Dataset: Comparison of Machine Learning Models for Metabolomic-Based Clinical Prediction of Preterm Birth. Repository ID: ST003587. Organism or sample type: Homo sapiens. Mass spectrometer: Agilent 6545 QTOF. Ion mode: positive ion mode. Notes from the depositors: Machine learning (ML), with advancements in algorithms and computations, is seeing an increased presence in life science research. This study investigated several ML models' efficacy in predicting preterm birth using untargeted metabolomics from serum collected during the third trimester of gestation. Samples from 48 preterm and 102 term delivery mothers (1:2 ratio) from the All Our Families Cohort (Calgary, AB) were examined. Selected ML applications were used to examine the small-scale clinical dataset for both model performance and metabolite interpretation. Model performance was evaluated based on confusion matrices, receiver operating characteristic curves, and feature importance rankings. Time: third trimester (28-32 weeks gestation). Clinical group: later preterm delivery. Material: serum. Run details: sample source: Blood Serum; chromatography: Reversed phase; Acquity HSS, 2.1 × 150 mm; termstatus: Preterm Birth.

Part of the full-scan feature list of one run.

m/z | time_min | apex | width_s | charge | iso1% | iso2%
387.204 | 7.41 | 7.8e2 | 3 | - | - | -
131.001 | 7.41 | 4.0e3 | 8 | - | - | -
150.072 | 7.41 | 2.6e3 | 8 | 2 | 18 | -
309.128 | 7.41 | 2.4e3 | 6 | 1 | 16 | -
369.188 | 7.41 | 8.2e2 | 9 | - | - | -
273.106 | 7.41 | 5.6e2 | 4 | - | - | -
231.126 | 7.41 | 5.4e2 | 3 | - | - | -
57.069 | 7.42 | 1.2e3 | 8 | - | - | -
307.099 | 7.42 | 1.1e3 | 4 | - | - | -
299.147 | 7.42 | 7.3e2 | 8 | - | - | -
563.244 | 7.42 | 5.5e2 | 5 | - | - | -
325.093 | 7.42 | 1.1e3 | 4 | - | - | -
605.355 | 7.42 | 6.4e2 | 3 | - | - | -
237.109 | 7.42 | 5.3e2 | 8 | - | - | -
339.219 | 7.43 | 2.8e3 | 3 | 1 | 24 | -
230.144 | 7.43 | 1.9e3 | 5 | - | - | -
365.124 | 7.43 | 1.7e3 | 4 | - | - | -
245.621 | 7.43 | 1.0e3 | 4 | - | - | -
367.172 | 7.43 | 7.4e2 | 9 | - | - | -
231.143 | 7.43 | 6.2e2 | 3 | - | - | -
354.695 | 7.43 | 6.0e2 | 2 | - | - | -
321.083 | 7.43 | 5.4e2 | 4 | - | - | -
178.069 | 7.43 | 5.2e2 | 6 | - | - | -
488.226 | 7.43 | 5.1e2 | 3 | - | - | -
371.098 | 7.43 | 2.2e3 | 5 | 1 | 17 | -
481.274 | 7.43 | 1.9e3 | 4 | 1 | 22 | -
107.967 | 7.43 | 1.3e3 | 4 | - | - | -
190.000 | 7.43 | 1.1e3 | 5 | - | - | -
349.157 | 7.43 | 1.1e3 | 5 | - | - | -
475.256 | 7.43 | 1.1e3 | 3 | 1 | 25 | -
257.106 | 7.43 | 8.9e2 | 5 | - | - | -
512.203 | 7.43 | 8.5e2 | 4 | - | - | -
356.195 | 7.43 | 8.3e2 | 4 | 2 | 50 | -
482.739 | 7.43 | 6.9e2 | 4 | 2 | 57 | -
511.233 | 7.44 | 3.7e3 | 4 | 1 | 19 | 32
127.112 | 7.44 | 3.6e3 | 6 | 1 | 9 | -
188.000 | 7.44 | 3.6e3 | 6 | - | - | -
275.116 | 7.44 | 2.9e3 | 3 | 1 | 13 | -
461.268 | 7.44 | 2.9e3 | 4 | - | - | -
459.292 | 7.44 | 2.8e3 | 4 | 1 | 21 | -
247.121 | 7.44 | 2.6e3 | 3 | - | - | -
355.194 | 7.44 | 2.2e3 | 4 | 2 | 37 | -
349.204 | 7.44 | 2.1e3 | 4 | 2 | 35 | -
240.129 | 7.44 | 1.6e3 | 5 | 2 | 30 | -
145.122 | 7.44 | 1.3e3 | 6 | - | - | -
388.088 | 7.44 | 1.1e3 | 4 | - | - | -
247.620 | 7.44 | 8.1e2 | 4 | - | - | -
373.663 | 7.44 | 7.3e2 | 4 | - | - | -
374.167 | 7.44 | 6.6e2 | 4 | - | - | -
223.048 | 7.44 | 6.1e2 | 4 | - | - | -
357.193 | 7.44 | 5.8e2 | 4 | - | - | -
376.184 | 7.44 | 5.8e2 | 3 | - | - | -
456.283 | 7.44 | 5.8e2 | 3 | - | - | -
263.123 | 7.44 | 1.7e3 | 7 | - | - | -
319.083 | 7.44 | 1.4e3 | 5 | - | - | -
248.117 | 7.44 | 1.2e3 | 4 | 2 | 32 | -
339.720 | 7.44 | 1.2e3 | 3 | 2 | 56 | -
109.101 | 7.44 | 1.1e3 | 7 | - | - | -
230.248 | 7.44 | 9.2e2 | 6 | - | - | -
230.645 | 7.44 | 6.1e2 | 4 | - | - | -
293.082 | 7.44 | 5.7e2 | 8 | - | - | -
366.181 | 7.45 | 7.7e2 | 4 | 2 | 46 | -
276.157 | 7.45 | 7.1e2 | 3 | - | - | -
293.172 | 7.46 | 3.1e3 | 8 | - | - | -
307.151 | 7.46 | 1.1e3 | 7 | - | - | -
172.028 | 7.46 | 9.8e2 | 8 | - | - | -
170.083 | 7.47 | 2.9e3 | 8 | 2 | 18 | -
325.164 | 7.47 | 1.0e3 | 5 | - | - | -
245.115 | 7.47 | 2.7e3 | 4 | - | - | -
149.012 | 7.47 | 6.0e2 | 8 | - | - | -
313.097 | 7.47 | 5.6e2 | 7 | - | - | -
131.085 | 7.48 | 5.2e2 | 3 | - | - | -
315.177 | 7.48 | 6.9e2 | 6 | - | - | -
313.198 | 7.49 | 2.4e3 | 6 | 1 | 17 | -
281.135 | 7.49 | 2.3e3 | 5 | 1 | 17 | -
279.156 | 7.49 | 1.3e3 | 9 | - | - | -
175.079 | 7.49 | 1.2e3 | 8 | - | - | -
292.190 | 7.49 | 5.8e2 | 3 | - | - | -
289.140 | 7.49 | 5.5e2 | 6 | - | - | -
290.268 | 7.49 | 1.3e3 | 4 | - | - | -
282.113 | 7.49 | 1.1e3 | 4 | - | - | -
385.182 | 7.49 | 8.2e2 | 7 | - | - | -
310.200 | 7.49 | 5.7e2 | 5 | - | - | -
293.135 | 7.50 | 2.8e3 | 4 | 1 | 13 | -
259.128 | 7.50 | 1.4e3 | 4 | - | - | -
318.075 | 7.50 | 1.2e3 | 8 | - | - | -
359.203 | 7.50 | 6.9e2 | 6 | - | - | -
151.148 | 7.51 | 5.4e2 | 4 | - | - | -
236.134 | 7.51 | 5.1e2 | 5 | - | - | -
249.145 | 7.51 | 2.3e3 | 5 | 1 | 17 | -
261.145 | 7.51 | 1.1e3 | 7 | - | - | -
311.146 | 7.51 | 1.0e3 | 6 | - | - | -
223.169 | 7.52 | 7.5e2 | 5 | - | - | -
247.129 | 7.52 | 1.9e3 | 5 | - | - | -
277.141 | 7.52 | 1.8e3 | 6 | - | - | -
217.120 | 7.52 | 1.3e3 | 4 | - | - | -
403.229 | 7.52 | 6.1e2 | 7 | - | - | -
243.158 | 7.52 | 5.4e2 | 6 | - | - | -
295.187 | 7.53 | 2.4e3 | 3 | 1 | 14 | -
205.120 | 7.53 | 6.5e2 | 7 | - | - | -
211.131 | 7.53 | 2.2e3 | 4 | - | - | -
594.357 | 7.55 | 5.9e2 | 10 | - | - | -
572.344 | 7.55 | 8.4e2 | 9 | 2 | 70 | -
459.801 | 7.55 | 6.6e2 | 9 | - | - | -
462.279 | 7.56 | 2.2e3 | 10 | 2 | 48 | -
337.161 | 7.56 | 9.3e2 | 6 | - | - | -
769.490 | 7.56 | 8.0e2 | 10 | - | - | -
367.210 | 7.56 | 7.0e2 | 5 | - | - | -
503.827 | 7.56 | 6.1e2 | 8 | 2 | 59 | -
418.253 | 7.57 | 2.5e3 | 9 | 1 | 13 | -
484.292 | 7.57 | 2.2e3 | 9 | 2 | 46 | -
528.318 | 7.57 | 1.6e3 | 8 | 2 | 52 | -
295.151 | 7.57 | 1.5e3 | 7 | - | - | -
396.240 | 7.57 | 1.9e3 | 10 | - | - | -
550.331 | 7.57 | 1.3e3 | 10 | - | - | -
451.288 | 7.57 | 5.4e2 | 10 | - | - | -
440.266 | 7.58 | 2.5e3 | 9 | 2 | 42 | -
506.305 | 7.58 | 2.0e3 | 9 | 2 | 50 | -
393.187 | 7.58 | 1.2e3 | 3 | - | - | -
725.464 | 7.58 | 1.0e3 | 10 | 1 | 37 | -
272.258 | 7.58 | 5.5e2 | 4 | - | - | -
259.093 | 7.58 | 1.7e3 | 4 | - | - | -
418.755 | 7.58 | 9.4e2 | 9 | - | - | -
437.788 | 7.58 | 6.8e2 | 10 | - | - | -
481.814 | 7.58 | 6.1e2 | 10 | - | - | -
219.135 | 7.59 | 9.9e2 | 14 | - | - | -
329.156 | 7.59 | 5.1e2 | 7 | - | - | -
473.301 | 7.59 | 5.1e2 | 10 | - | - | -
415.775 | 7.59 | 5.2e2 | 9 | - | - | -
637.412 | 7.60 | 1.1e3 | 10 | - | - | -
374.226 | 7.60 | 1.0e3 | 10 | - | - | -
550.833 | 7.60 | 6.4e2 | 10 | - | - | -
221.151 | 7.60 | 5.5e2 | 10 | - | - | -
158.154 | 7.60 | 3.7e3 | 4 | - | - | -
396.742 | 7.60 | 7.0e2 | 10 | - | - | -
405.250 | 7.60 | 6.6e2 | 3 | - | - | -
273.109 | 7.61 | 1.1e3 | 4 | - | - | -
302.214 | 7.62 | 1.4e3 | 3 | - | - | -
311.182 | 7.62 | 1.1e3 | 8 | - | - | -
593.385 | 7.62 | 7.3e2 | 11 | - | - | -
239.162 | 7.62 | 6.5e2 | 5 | - | - | -
239.125 | 7.63 | 1.0e3 | 5 | - | - | -
681.438 | 7.63 | 1.0e3 | 10 | - | - | -
275.124 | 7.63 | 5.4e2 | 11 | - | - | -
184.169 | 7.64 | 9.0e2 | 4 | - | - | -
68.993 | 7.65 | 9.6e2 | 55 | - | - | -
500.378 | 7.65 | 7.4e2 | 7 | - | - | -
133.557 | 7.65 | 5.9e2 | 4 | - | - | -
225.128 | 7.66 | 7.5e2 | 7 | - | - | -
90.008 | 7.66 | 5.7e2 | 29 | - | - | -
231.097 | 7.66 | 5.3e2 | 3 | - | - | -
249.109 | 7.67 | 7.8e2 | 3 | - | - | -
203.146 | 7.67 | 6.1e2 | 7 | - | - | -
221.114 | 7.67 | 7.7e2 | 3 | - | - | -
122.096 | 7.68 | 7.5e2 | 8 | - | - | -
119.960 | 7.68 | 5.8e2 | 45 | - | - | -
491.281 | 7.68 | 5.2e2 | 16 | - | - | -
277.141 | 7.69 | 3.4e3 | 5 | - | - | -
548.340 | 7.69 | 1.8e3 | 6 | - | - | -
447.255 | 7.69 | 6.4e2 | 18 | - | - | -
203.104 | 7.70 | 1.3e3 | 4 | - | - | -
549.356 | 7.70 | 8.3e2 | 9 | - | - | -
206.118 | 7.70 | 3.6e3 | 4 | 1 | 13 | -
315.215 | 7.70 | 8.1e2 | 8 | - | - | -
181.122 | 7.71 | 9.4e2 | 5 | - | - | -
288.645 | 7.71 | 6.5e2 | 4 | - | - | -
268.188 | 7.71 | 1.7e3 | 9 | - | - | -
519.293 | 7.71 | 1.5e3 | 3 | 1 | 24 | -
541.273 | 7.71 | 8.1e2 | 4 | - | - | -
343.295 | 7.72 | 7.1e2 | 4 | - | - | -
253.141 | 7.73 | 2.5e3 | 4 | 1 | 14 | -
231.063 | 7.73 | 1.8e3 | 4 | - | - | -
163.038 | 7.73 | 6.8e2 | 4 | - | - | -
185.154 | 7.74 | 5.4e2 | 4 | - | - | -
162.127 | 7.74 | 5.3e2 | 3 | - | - | -
289.200 | 7.75 | 7.1e2 | 3 | - | - | -
213.128 | 7.75 | 9.3e2 | 4 | - | - | -
329.194 | 7.77 | 6.5e2 | 3 | - | - | -
180.101 | 7.77 | 5.2e2 | 4 | - | - | -
223.167 | 7.78 | 5.6e2 | 5 | - | - | -
363.213 | 7.79 | 6.7e2 | 4 | - | - | -
316.188 | 7.79 | 1.0e3 | 4 | 1 | 24 | -
333.166 | 7.80 | 5.7e2 | 9 | - | - | -
281.172 | 7.81 | 1.4e3 | 11 | - | - | -
172.169 | 7.82 | 1.5e3 | 4 | - | - | -
135.945 | 7.82 | 6.3e2 | 88 | - | - | -
208.065 | 7.83 | 7.3e2 | 3 | - | - | -
405.188 | 7.84 | 1.9e3 | 3 | 1 | 21 | -
242.284 | 7.84 | 8.2e2 | 4 | - | - | -
180.136 | 7.85 | 2.3e3 | 4 | - | - | -
255.192 | 7.85 | 5.6e2 | 2 | - | - | -
253.177 | 7.86 | 3.7e3 | 4 | 1 | 14 | -
139.581 | 7.86 | 6.0e2 | 4 | - | - | -
391.208 | 7.86 | 5.3e2 | 5 | - | - | -
251.125 | 7.86 | 1.5e3 | 5 | - | - | -
247.167 | 7.86 | 7.4e2 | 4 | - | - | -
109.101 | 7.86 | 7.3e2 | 6 | - | - | -
483.255 | 7.86 | 5.2e2 | 3 | - | - | -
230.248 | 7.88 | 2.9e3 | 5 | 1 | 16 | -
579.364 | 7.88 | 1.6e3 | 11 | - | - | -
579.854 | 7.89 | 7.6e2 | 9 | - | - | -
431.260 | 7.89 | 1.9e3 | 6 | 1 | 20 | -
623.391 | 7.89 | 9.8e2 | 12 | - | - | -
601.365 | 7.90 | 8.8e2 | 8 | 2 | 61 | -
535.339 | 7.90 | 2.4e3 | 10 | 1 | 22 | -
403.265 | 7.91 | 4.0e3 | 10 | - | - | -
557.339 | 7.91 | 1.4e3 | 9 | - | - | -
535.827 | 7.91 | 9.9e2 | 7 | - | - | -
491.314 | 7.92 | 3.2e3 | 10 | 1 | 21 | -
503.318 | 7.92 | 2.0e3 | 7 | 1 | 25 | -
295.151 | 7.92 | 1.7e3 | 4 | - | - | -
513.815 | 7.92 | 9.2e2 | 10 | 2 | 36 | -
442.336 | 7.92 | 5.5e2 | 12 | - | - | -
557.841 | 7.93 | 7.3e2 | 12 | - | - | -
491.801 | 7.94 | 8.8e2 | 10 | - | - | -
583.253 | 7.94 | 5.3e2 | 3 | - | - | -
315.213 | 7.94 | 1.1e3 | 5 | - | - | -
532.848 | 7.94 | 5.3e2 | 10 | - | - | -
513.313 | 7.95 | 1.6e3 | 11 | - | - | -
150.016 | 7.95 | 1.3e3 | 4 | - | - | -
459.068 | 7.95 | 8.4e2 | 4 | - | - | -
633.254 | 7.95 | 7.7e2 | 3 | 1 | 38 | -
423.197 | 7.95 | 5.3e2 | 4 | - | - | -
178.014 | 7.95 | 4.2e3 | 3 | 2 | 19 | -
302.999 | 7.95 | 2.0e3 | 4 | 1 | 18 | -
239.162 | 7.95 | 2.0e3 | 4 | - | - | -
179.014 | 7.95 | 1.8e3 | 4 | 2 | 29 | -
198.974 | 7.95 | 9.7e2 | 4 | - | - | -
328.151 | 7.95 | 8.3e2 | 3 | - | - | -
180.012 | 7.95 | 7.0e2 | 4 | - | - | -
510.835 | 7.95 | 6.3e2 | 7 | - | - | -
177.515 | 7.95 | 5.5e2 | 4 | - | - | -
259.534 | 7.95 | 5.4e2 | 2 | - | - | -
335.974 | 7.95 | 5.4e2 | 4 | - | - | -
466.809 | 7.95 | 5.2e2 | 11 | - | - | -
158.519 | 7.96 | 3.4e3 | 4 | 2 | 17 | -
219.047 | 7.96 | 3.1e3 | 4 | 1 | 12 | -
347.040 | 7.96 | 2.3e3 | 2 | 2 | 43 | -
266.520 | 7.96 | 1.1e3 | 3 | 2 | 30 | -
138.006 | 7.96 | 1.0e3 | 4 | - | - | -
171.027 | 7.96 | 9.6e2 | 4 | - | - | -
339.177 | 7.96 | 8.8e2 | 4 | - | - | -
404.269 | 7.96 | 8.1e2 | 10 | - | - | -
162.038 | 7.96 | 7.5e2 | 4 | - | - | -
150.513 | 7.96 | 7.1e2 | 4 | - | - | -
456.060 | 7.96 | 5.5e2 | 2 | - | - | -
488.822 | 7.96 | 5.5e2 | 11 | - | - | -
239.020 | 7.96 | 5.4e2 | 3 | - | - | -
95.049 | 7.96 | 5.4e2 | 6 | - | - | -
321.167 | 7.96 | 1.7e3 | 3 | 1 | 19 | -
469.287 | 7.96 | 1.7e3 | 11 | 2 | 54 | -
236.073 | 7.96 | 8.2e2 | 5 | - | - | -
147.011 | 7.96 | 7.8e2 | 5 | - | - | -
359.239 | 7.97 | 1.3e3 | 9 | - | - | -
175.024 | 7.97 | 7.4e2 | 5 | - | - | -
447.775 | 7.97 | 8.0e2 | 11 | - | - | -
303.156 | 7.98 | 6.6e2 | 6 | - | - | -
292.188 | 7.98 | 6.5e2 | 3 | - | - | -
321.108 | 7.98 | 5.7e2 | 3 | - | - | -
191.146 | 7.98 | 5.2e2 | 3 | - | - | -
385.221 | 7.99 | 2.3e3 | 3 | 1 | 20 | -
367.211 | 7.99 | 1.4e3 | 6 | 1 | 24 | -
423.177 | 7.99 | 6.2e2 | 3 | - | - | -
247.177 | 7.99 | 5.4e2 | 3 | - | - | -
402.247 | 7.99 | 5.1e2 | 4 | - | - | -
178.123 | 8.00 | 8.9e2 | 4 | - | - | -
172.169 | 8.00 | 2.8e3 | 4 | 1 | 12 | -
225.196 | 8.00 | 1.3e3 | 4 | - | - | -
379.208 | 8.00 | 8.9e2 | 4 | - | - | -
212.088 | 8.00 | 7.4e2 | 5 | - | - | -
277.141 | 8.01 | 3.5e3 | 7 | 1 | 14 | -
425.260 | 8.01 | 1.3e3 | 11 | 2 | 50 | -
273.145 | 8.02 | 1.4e3 | 6 | - | - | -
251.162 | 8.02 | 1.1e3 | 4 | - | - | -
281.135 | 8.02 | 5.4e2 | 9 | - | - | -
381.234 | 8.04 | 5.7e2 | 12 | - | - | -
199.169 | 8.05 | 6.4e2 | 3 | - | - | -
311.182 | 8.05 | 5.7e2 | 13 | - | - | -
70.012 | 8.05 | 2.5e3 | 98 | - | - | -
247.130 | 8.05 | 1.9e3 | 5 | - | - | -
225.148 | 8.05 | 9.9e2 | 4 | - | - | -
385.138 | 8.05 | 9.8e2 | 4 | - | - | -
265.104 | 8.05 | 8.3e2 | 4 | - | - | -
249.145 | 8.06 | 3.2e3 | 10 | 1 | 16 | -
275.161 | 8.06 | 1.0e3 | 8 | - | - | -
222.154 | 8.06 | 6.3e2 | 9 | - | - | -
84.959 | 8.07 | 2.0e3 | 118 | - | - | -
332.182 | 8.07 | 5.3e2 | 4 | - | - | -
297.167 | 8.08 | 4.1e3 | 3 | 1 | 12 | -
223.130 | 8.08 | 9.6e2 | 5 | - | - | -
209.153 | 8.08 | 9.0e2 | 4 | - | - | -
102.970 | 8.09 | 1.6e3 | 130 | - | - | -
403.250 | 8.09 | 9.3e2 | 5 | - | - | -
261.109 | 8.10 | 1.9e3 | 4 | - | - | -
125.986 | 8.10 | 1.0e3 | 51 | - | - | -
128.951 | 8.10 | 7.6e2 | 118 | - | - | -
373.273 | 8.11 | 7.3e2 | 3 | - | - | -
431.275 | 8.11 | 5.5e2 | 3 | - | - | -
307.187 | 8.11 | 1.0e3 | 4 | - | - | -
385.221 | 8.12 | 1.7e3 | 3 | 1 | 27 | -
212.088 | 8.12 | 1.4e3 | 3 | - | - | -
355.262 | 8.12 | 7.5e2 | 4 | - | - | -
178.123 | 8.12 | 2.1e3 | 4 | 1 | 20 | -
367.210 | 8.12 | 1.3e3 | 4 | - | - | -
402.247 | 8.12 | 8.6e2 | 4 | - | - | -
232.601 | 8.12 | 7.6e2 | 3 | - | - | -
417.244 | 8.13 | 8.2e2 | 6 | - | - | -
130.966 | 8.14 | 1.6e3 | 87 | - | - | -
265.104 | 8.15 | 1.2e3 | 5 | - | - | -
271.130 | 8.15 | 5.9e2 | 5 | - | - | -
305.171 | 8.16 | 9.3e2 | 7 | - | - | -
265.141 | 8.17 | 7.1e2 | 10 | - | - | -
369.224 | 8.17 | 1.4e3 | 4 | 1 | 19 | -
325.161 | 8.17 | 9.4e2 | 11 | - | - | -
425.213 | 8.17 | 5.5e2 | 7 | - | - | -
652.400 | 8.18 | 5.7e2 | 10 | - | - | -
81.520 | 8.18 | 3.4e3 | 133 | - | - | -
337.162 | 8.18 | 1.1e3 | 5 | - | - | -
305.208 | 8.18 | 8.2e2 | 5 | - | - | -
307.151 | 8.18 | 8.2e2 | 12 | - | - | -
140.068 | 8.19 | 7.6e2 | 11 | - | - | -
257.070 | 8.20 | 1.3e3 | 4 | - | - | -
472.302 | 8.20 | 4.0e3 | 3 | 1 | 21 | -
450.320 | 8.20 | 1.8e3 | 3 | 1 | 25 | -
630.386 | 8.20 | 6.9e2 | 9 | 2 | 73 | -
373.218 | 8.20 | 5.6e2 | 5 | - | - | -
297.167 | 8.21 | 2.0e3 | 4 | 1 | 14 | -
414.299 | 8.21 | 1.6e3 | 3 | 1 | 27 | -
432.309 | 8.21 | 1.4e3 | 3 | 1 | 30 | -
244.637 | 8.21 | 9.7e2 | 3 | 2 | 36 | -
353.156 | 8.21 | 8.8e2 | 4 | - | - | -
558.419 | 8.21 | 6.7e2 | 7 | - | - | -
607.396 | 8.21 | 6.5e2 | 8 | - | - | -
347.266 | 8.21 | 5.2e2 | 4 | - | - | -
179.143 | 8.22 | 1.0e3 | 4 | - | - | -
302.304 | 8.22 | 2.1e3 | 4 | 1 | 19 | -
223.167 | 8.22 | 7.0e2 | 11 | - | - | -
608.374 | 8.23 | 1.0e3 | 11 | 2 | 61 | -
219.135 | 8.23 | 2.2e3 | 4 | - | - | -
586.360 | 8.23 | 1.1e3 | 11 | - | - | -
309.130 | 8.24 | 1.6e3 | 4 | - | - | -
606.382 | 8.24 | 1.4e3 | 6 | - | - | -
253.141 | 8.24 | 5.6e2 | 5 | - | - | -
264.096 | 8.25 | 6.1e2 | 4 | - | - | -
176.142 | 8.26 | 1.8e3 | 4 | - | - | -
387.179 | 8.26 | 2.2e3 | 4 | 1 | 25 | -
404.206 | 8.26 | 1.7e3 | 3 | - | - | -
343.208 | 8.26 | 1.2e3 | 5 | - | - | -
586.861 | 8.26 | 6.8e2 | 11 | - | - | -
425.135 | 8.27 | 1.8e3 | 3 | 1 | 21 | -
316.187 | 8.27 | 8.5e2 | 3 | - | - | -
542.835 | 8.28 | 7.9e2 | 11 | - | - | -
291.205 | 8.28 | 6.5e2 | 5 | - | - | -
323.145 | 8.28 | 6.2e2 | 9 | - | - | -
561.869 | 8.28 | 5.3e2 | 10 | - | - | -
295.151 | 8.29 | 8.6e2 | 10 | - | - | -
564.347 | 8.29 | 1.3e3 | 10 | 2 | 59 | -
183.174 | 8.29 | 6.7e2 | 9 | - | - | -
269.208 | 8.29 | 6.5e2 | 4 | - | - | -
759.427 | 8.29 | 5.1e2 | 2 | - | - | -
259.130 | 8.30 | 1.4e3 | 8 | 1 | 21 | -
335.182 | 8.30 | 1.2e3 | 5 | - | - | -
262.177 | 8.30 | 1.1e3 | 4 | - | - | -
285.205 | 8.31 | 7.9e2 | 3 | - | - | -
303.216 | 8.31 | 6.9e2 | 3 | - | - | -
418.252 | 8.31 | 5.5e2 | 14 | - | - | -
542.334 | 8.31 | 1.7e3 | 9 | 1 | 22 | -
520.321 | 8.32 | 1.5e3 | 11 | 2 | 53 | -
396.239 | 8.32 | 8.0e2 | 11 | - | - | -
374.226 | 8.32 | 6.3e2 | 16 | 2 | 45 | -
349.161 | 8.33 | 5.2e2 | 10 | - | - | -
280.190 | 8.33 | 7.5e2 | 5 | - | - | -
158.962 | 8.34 | 3.0e3 | 129 | - | - | -
253.177 | 8.34 | 1.3e3 | 7 | - | - | -
198.185 | 8.34 | 1.2e3 | 3 | - | - | -
276.164 | 8.34 | 5.6e2 | 11 | - | - | -
498.308 | 8.35 | 1.4e3 | 11 | 2 | 63 | -
191.106 | 8.36 | 5.8e2 | 4 | - | - | -
681.436 | 8.37 | 9.0e2 | 14 | 1 | 34 | -
476.796 | 8.37 | 6.9e2 | 12 | - | - | -
412.319 | 8.37 | 5.3e2 | 4 | - | - | -
311.146 | 8.37 | 3.7e3 | 6 | 1 | 13 | -
255.156 | 8.37 | 1.4e3 | 3 | - | - | -
279.193 | 8.38 | 1.9e3 | 10 | - | - | -
414.286 | 8.38 | 1.5e3 | 2 | - | - | -
233.590 | 8.38 | 8.8e2 | 4 | - | - | -
232.590 | 8.38 | 8.5e2 | 4 | - | - | -
470.168 | 8.38 | 5.3e2 | 4 | - | - | -
224.604 | 8.38 | 3.0e3 | 4 | 2 | 32 | -
476.186 | 8.38 | 1.3e3 | 4 | - | - | -
476.294 | 8.38 | 1.3e3 | 11 | - | - | -
175.111 | 8.38 | 1.1e3 | 3 | - | - | -
459.195 | 8.38 | 9.9e2 | 4 | - | - | -
449.167 | 8.38 | 6.0e2 | 3 | - | - | -
388.200 | 8.39 | 2.1e3 | 3 | 2 | 44 | -
221.117 | 8.39 | 1.8e3 | 3 | 1 | 15 | -
281.172 | 8.39 | 8.3e2 | 9 | - | - | -
208.065 | 8.39 | 7.7e2 | 3 | - | - | -
203.107 | 8.39 | 5.5e2 | 3 | - | - | -
593.385 | 8.39 | 2.2e3 | 11 | 1 | 28 | -
